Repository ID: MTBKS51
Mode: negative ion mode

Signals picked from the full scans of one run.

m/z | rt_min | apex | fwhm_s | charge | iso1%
248.849 | 1.40 | 5.7e1 | 6 | - | -
868.934 | 1.40 | 5.1e1 | 4 | - | -
345.913 | 1.40 | 5.0e1 | 9 | - | -
1116.032 | 1.40 | 2.5e1 | 9 | - | -
1154.992 | 1.40 | 2.0e1 | 5 | - | -
849.921 | 1.40 | 2.0e1 | 4 | - | -
116.926 | 1.40 | 1.9e1 | 7 | - | -
510.902 | 1.40 | 1.4e1 | 4 | - | -
226.876 | 1.40 | 1.4e1 | 6 | - | -
438.987 | 1.40 | 5.9e1 | 5 | - | -
195.033 | 1.40 | 4.9e1 | 6 | - | -
774.984 | 1.40 | 2.4e1 | 8 | - | -
358.311 | 1.40 | 1.5e1 | 3 | - | -
691.011 | 1.41 | 3.1e1 | 8 | - | -
1138.018 | 1.41 | 2.6e1 | 5 | - | -
869.948 | 1.41 | 2.4e1 | 7 | - | -
261.005 | 1.41 | 1.4e1 | 7 | - | -
792.968 | 1.41 | 1.2e1 | 7 | - | -
1078.060 | 1.42 | 4.9e1 | 11 | - | -
1436.103 | 1.42 | 2.7e1 | 4 | 1 | 123
853.943 | 1.42 | 2.2e1 | 6 | - | -
240.999 | 1.42 | 2.2e1 | 4 | - | -
639.102 | 1.42 | 2.0e1 | 4 | - | -
1087.069 | 1.42 | 1.7e1 | 5 | - | -
745.054 | 1.43 | 3.1e1 | 5 | - | -
692.014 | 1.43 | 2.8e1 | 5 | - | -
1693.288 | 1.43 | 2.6e1 | 4 | - | -
555.922 | 1.43 | 2.5e1 | 6 | - | -
511.918 | 1.43 | 1.4e1 | 5 | - | -
1080.050 | 1.44 | 3.3e1 | 9 | - | -
354.060 | 1.44 | 2.9e1 | 4 | - | -
1082.073 | 1.44 | 2.0e1 | 3 | - | -
1439.095 | 1.44 | 2.0e1 | 6 | - | -
555.930 | 1.44 | 1.8e1 | 4 | - | -
459.960 | 1.44 | 1.6e1 | 9 | - | -
890.934 | 1.44 | 1.6e1 | 5 | - | -
390.025 | 1.44 | 1.5e1 | 4 | - | -
439.984 | 1.45 | 4.4e1 | 8 | - | -
816.980 | 1.45 | 3.3e1 | 5 | - | -
1048.092 | 1.45 | 2.1e1 | 5 | - | -
1058.113 | 1.45 | 1.9e1 | 3 | - | -
892.177 | 1.45 | 1.8e1 | 7 | - | -
128.033 | 1.45 | 5.3e1 | 7 | - | -
288.064 | 1.45 | 4.9e1 | 7 | - | -
639.092 | 1.45 | 2.9e1 | 5 | - | -
1387.128 | 1.45 | 1.2e1 | 6 | - | -
135.051 | 1.45 | 9.1e0 | 4 | - | -
210.090 | 1.46 | 5.4e1 | 4 | - | -
1100.068 | 1.46 | 3.1e1 | 5 | - | -
404.049 | 1.46 | 2.7e1 | 6 | - | -
1425.146 | 1.46 | 2.2e1 | 5 | - | -
145.052 | 1.46 | 1.8e1 | 4 | - | -
785.033 | 1.46 | 1.8e1 | 5 | - | -
651.107 | 1.46 | 1.8e1 | 6 | - | -
1088.069 | 1.46 | 1.6e1 | 3 | - | -
819.971 | 1.46 | 1.3e1 | 4 | - | -
1126.037 | 1.46 | 1.2e1 | 5 | - | -
735.039 | 1.46 | 1.2e1 | 5 | - | -
720.032 | 1.47 | 5.3e1 | 9 | - | -
179.046 | 1.47 | 3.8e1 | 7 | - | -
160.006 | 1.47 | 3.2e1 | 5 | - | -
996.142 | 1.47 | 1.4e1 | 5 | - | -
442.007 | 1.47 | 1.1e1 | 5 | - | -
764.034 | 1.48 | 3.4e1 | 8 | - | -
1078.046 | 1.48 | 3.3e1 | 4 | 1 | 100
354.999 | 1.48 | 1.6e1 | 4 | - | -
177.037 | 1.48 | 1.3e1 | 5 | - | -
1743.156 | 1.48 | 1.2e1 | 3 | - | -
913.968 | 1.48 | 1.1e1 | 4 | - | -
901.078 | 1.48 | 8.1e0 | 5 | - | -
1199.169 | 1.48 | 6.1e0 | 4 | - | -
689.065 | 1.49 | 4.3e1 | 8 | - | -
1081.075 | 1.49 | 2.0e1 | 2 | - | -
330.033 | 1.49 | 1.9e1 | 4 | - | -
1064.099 | 1.49 | 1.6e1 | 4 | - | -
716.012 | 1.49 | 1.5e1 | 5 | - | -
556.941 | 1.49 | 1.5e1 | 5 | - | -
1077.062 | 1.50 | 5.5e1 | 4 | - | -
638.089 | 1.50 | 4.4e1 | 4 | - | -
554.917 | 1.50 | 3.6e1 | 5 | - | -
691.031 | 1.50 | 3.6e1 | 3 | - | -
179.043 | 1.50 | 3.5e1 | 6 | - | -
765.990 | 1.50 | 3.1e1 | 7 | - | -
356.990 | 1.50 | 2.2e1 | 7 | - | -
847.132 | 1.50 | 2.0e1 | 4 | - | -
1086.058 | 1.50 | 1.5e1 | 6 | - | -
325.994 | 1.50 | 1.3e1 | 5 | - | -
495.923 | 1.51 | 2.6e1 | 6 | - | -
969.171 | 1.51 | 2.3e1 | 5 | - | -
565.041 | 1.51 | 5.1e1 | 16 | - | -
183.015 | 1.51 | 1.3e1 | 10 | - | -
721.038 | 1.52 | 3.3e1 | 3 | - | -
346.813 | 1.52 | 1.9e1 | 3 | - | -
818.974 | 1.52 | 1.6e1 | 4 | - | -
186.859 | 1.52 | 6.9e0 | 3 | - | -
760.026 | 1.53 | 3.8e1 | 8 | - | -
452.949 | 1.53 | 1.8e1 | 4 | - | -
137.007 | 1.54 | 4.6e1 | 13 | - | -
399.997 | 1.54 | 2.4e1 | 5 | - | -
785.012 | 1.54 | 2.2e1 | 6 | - | -
1381.150 | 1.54 | 2.1e1 | 6 | 1 | 68
813.992 | 1.54 | 1.6e1 | 4 | - | -
611.138 | 1.54 | 1.0e1 | 4 | - | -
1380.170 | 1.55 | 3.7e1 | 5 | - | -
639.098 | 1.55 | 2.2e1 | 4 | - | -
275.983 | 1.55 | 1.3e1 | 3 | - | -
359.632 | 1.56 | 1.0e1 | 5 | - | -
345.914 | 1.57 | 4.9e1 | 13 | - | -
765.968 | 1.58 | 4.2e1 | 5 | - | -
638.096 | 1.58 | 2.7e1 | 5 | - | -
247.836 | 1.58 | 2.7e1 | 5 | - | -
661.048 | 1.58 | 2.3e1 | 3 | - | -
1530.994 | 1.58 | 1.7e1 | 4 | - | -
209.895 | 1.58 | 1.3e1 | 3 | - | -
1250.222 | 1.59 | 1.9e1 | 7 | - | -
508.900 | 1.60 | 4.6e1 | 9 | - | -
1026.156 | 1.60 | 4.5e1 | 4 | - | -
152.894 | 1.60 | 4.2e1 | 10 | - | -
346.817 | 1.60 | 4.0e1 | 6 | - | -
359.623 | 1.60 | 2.0e1 | 9 | - | -
479.931 | 1.60 | 1.4e1 | 3 | - | -
1526.997 | 1.61 | 3.7e1 | 8 | - | -
179.884 | 1.61 | 3.4e1 | 13 | - | -
429.953 | 1.61 | 1.3e1 | 5 | - | -
891.158 | 1.62 | 4.7e1 | 4 | - | -
247.843 | 1.62 | 2.6e1 | 5 | - | -
163.063 | 1.62 | 2.1e1 | 5 | - | -
842.906 | 1.62 | 1.5e1 | 6 | - | -
837.983 | 1.62 | 1.4e1 | 4 | - | -
1421.113 | 1.62 | 1.2e1 | 5 | - | -
1125.029 | 1.62 | 1.1e1 | 10 | - | -
774.987 | 1.62 | 3.5e1 | 6 | 1 | 53
483.904 | 1.62 | 1.3e1 | 9 | - | -
773.970 | 1.63 | 5.2e1 | 5 | - | -
1128.023 | 1.63 | 5.1e1 | 7 | - | -
1152.994 | 1.63 | 2.9e1 | 5 | - | -
261.012 | 1.63 | 2.8e1 | 6 | - | -
1488.049 | 1.63 | 2.6e1 | 6 | - | -
134.977 | 1.63 | 2.0e1 | 6 | - | -
1230.005 | 1.63 | 1.3e1 | 5 | - | -
260.022 | 1.64 | 4.5e1 | 4 | - | -
1154.004 | 1.64 | 4.2e1 | 11 | - | -
1102.050 | 1.64 | 4.2e1 | 4 | - | -
1098.063 | 1.64 | 4.1e1 | 5 | - | -
765.987 | 1.64 | 3.4e1 | 4 | - | -
836.979 | 1.64 | 3.2e1 | 4 | - | -
1076.084 | 1.64 | 3.1e1 | 6 | - | -
1528.024 | 1.64 | 2.7e1 | 7 | - | -
871.951 | 1.64 | 1.7e1 | 11 | - | -
1512.042 | 1.64 | 1.4e1 | 5 | - | -
799.013 | 1.65 | 3.6e1 | 3 | - | -
359.771 | 1.65 | 3.1e1 | 10 | - | -
688.020 | 1.65 | 2.8e1 | 9 | - | -
1490.032 | 1.65 | 2.3e1 | 5 | 1 | 100
485.907 | 1.65 | 2.1e1 | 5 | - | -
101.023 | 1.65 | 2.0e1 | 11 | - | -
195.974 | 1.66 | 5.7e1 | 9 | - | -
1251.214 | 1.66 | 2.4e1 | 4 | - | -
600.031 | 1.66 | 2.1e1 | 4 | - | -
1226.989 | 1.66 | 2.1e1 | 4 | 1 | 90
528.963 | 1.66 | 1.8e1 | 5 | - | -
1048.159 | 1.66 | 1.2e1 | 3 | - | -
878.947 | 1.66 | 1.2e1 | 4 | - | -
841.912 | 1.66 | 1.0e1 | 5 | - | -
1161.015 | 1.66 | 9.1e0 | 5 | - | -
520.076 | 1.67 | 4.7e1 | 7 | - | -
475.937 | 1.67 | 4.6e1 | 7 | - | -
661.064 | 1.67 | 4.2e1 | 14 | - | -
1127.018 | 1.67 | 3.3e1 | 5 | - | -
168.890 | 1.67 | 2.8e1 | 15 | - | -
836.973 | 1.67 | 2.6e1 | 6 | - | -
163.061 | 1.67 | 2.3e1 | 5 | - | -
799.993 | 1.67 | 2.0e1 | 5 | - | -
128.933 | 1.67 | 1.6e1 | 12 | - | -
105.963 | 1.67 | 1.0e1 | 4 | - | -
1194.998 | 1.67 | 1.0e1 | 3 | - | -
1207.022 | 1.67 | 1.0e1 | 2 | - | -
1142.013 | 1.67 | 5.1e1 | 9 | - | -
720.051 | 1.67 | 4.4e1 | 6 | - | -
1166.983 | 1.67 | 2.7e1 | 3 | - | -
820.167 | 1.67 | 2.5e1 | 7 | - | -
1077.096 | 1.67 | 1.8e1 | 9 | - | -
320.962 | 1.67 | 1.8e1 | 2 | - | -
1117.998 | 1.67 | 1.6e1 | 4 | - | -
359.226 | 1.68 | 3.0e1 | 10 | - | -
835.987 | 1.68 | 2.5e1 | 3 | - | -
820.147 | 1.68 | 2.0e1 | 4 | - | -
662.059 | 1.68 | 2.0e1 | 5 | - | -
509.909 | 1.68 | 1.9e1 | 5 | - | -
1099.073 | 1.68 | 1.8e1 | 3 | - | -
510.906 | 1.68 | 1.7e1 | 6 | - | -
1533.005 | 1.68 | 1.0e1 | 3 | - | -
1024.164 | 1.69 | 3.9e1 | 4 | - | -
145.049 | 1.69 | 3.0e1 | 12 | - | -
363.018 | 1.69 | 1.8e1 | 5 | - | -
779.987 | 1.69 | 1.3e1 | 7 | - | -
210.901 | 1.69 | 1.1e1 | 4 | - | -
760.992 | 1.70 | 2.8e1 | 10 | - | -
811.971 | 1.70 | 1.6e1 | 4 | - | -
508.908 | 1.71 | 4.8e1 | 5 | - | -
